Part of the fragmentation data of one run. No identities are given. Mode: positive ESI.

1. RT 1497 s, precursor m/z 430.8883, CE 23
# Product m/z	Relative intensity
55.177	468
65.215	592
86.888	461
91.623	610
139.141	492
150.563	527
196.577	455
287.555	469
341.643	523
361.025	1000

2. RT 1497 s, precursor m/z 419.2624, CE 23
# Product m/z	Relative intensity
61.771	643
119.538	603
143.764	540
153.656	627
202.089	1000
207.942	586
346.990	585

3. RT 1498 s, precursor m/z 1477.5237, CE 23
# Product m/z	Relative intensity
202.089	1000
228.967	637
248.119	497
312.943	565
352.837	561
428.433	582
440.848	670
561.302	556
1179.195	570

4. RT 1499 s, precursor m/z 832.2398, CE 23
# Product m/z	Relative intensity
173.819	89
202.078	446
218.053	85
221.085	205
239.887	88
241.939	103
281.052	107
295.104	111
299.062	356
355.070	1000
359.028	125
415.037	194
429.087	108
642.968	90

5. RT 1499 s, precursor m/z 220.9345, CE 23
# Product m/z	Relative intensity
63.004	191
64.933	231
90.977	636
94.015	234
130.887	206
202.078	1000
203.083	221

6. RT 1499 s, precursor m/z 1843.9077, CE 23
# Product m/z	Relative intensity
151.386	231
158.614	241
163.878	249
202.078	1000
294.522	242
618.589	314
1482.389	298

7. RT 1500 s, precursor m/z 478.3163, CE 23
# Product m/z	Relative intensity
59.032	179
137.887	167
202.077	1000
294.973	195
299.079	183
327.814	157
334.255	172
342.861	170

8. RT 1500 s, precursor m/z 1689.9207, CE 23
# Product m/z	Relative intensity
152.265	194
202.078	1000
290.667	260
401.812	188
459.598	206
632.118	232
784.851	238
1229.668	224
1419.019	193
1679.099	260

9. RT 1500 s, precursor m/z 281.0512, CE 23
# Product m/z	Relative intensity
51.016	183
53.009	168
85.921	182
115.116	166
131.039	188
167.209	190
202.078	1000
233.021	183
281.051	499

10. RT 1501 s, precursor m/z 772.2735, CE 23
# Product m/z	Relative intensity
80.948	1000
327.789	798
363.673	812
402.105	878
504.217	801
591.606	854
702.587	838

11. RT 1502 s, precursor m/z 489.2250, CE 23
# Product m/z	Relative intensity
223.837	70
299.290	78
363.993	68
439.224	76
489.225	1000

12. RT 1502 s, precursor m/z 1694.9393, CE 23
# Product m/z	Relative intensity
188.427	787
228.968	995
467.616	988
543.687	917
639.039	876
759.188	881
804.434	910
1182.057	1000
1425.205	949

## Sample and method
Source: Homo sapiens
Mass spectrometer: Thermo Orbitrap Exploris 240
Strain: HFF-hTERT fibroblasts
Time: 24 hours post infection
Material: cultured fibroblast cells
Treatment: HCMV infection (TB40/E-GFP)
Sample: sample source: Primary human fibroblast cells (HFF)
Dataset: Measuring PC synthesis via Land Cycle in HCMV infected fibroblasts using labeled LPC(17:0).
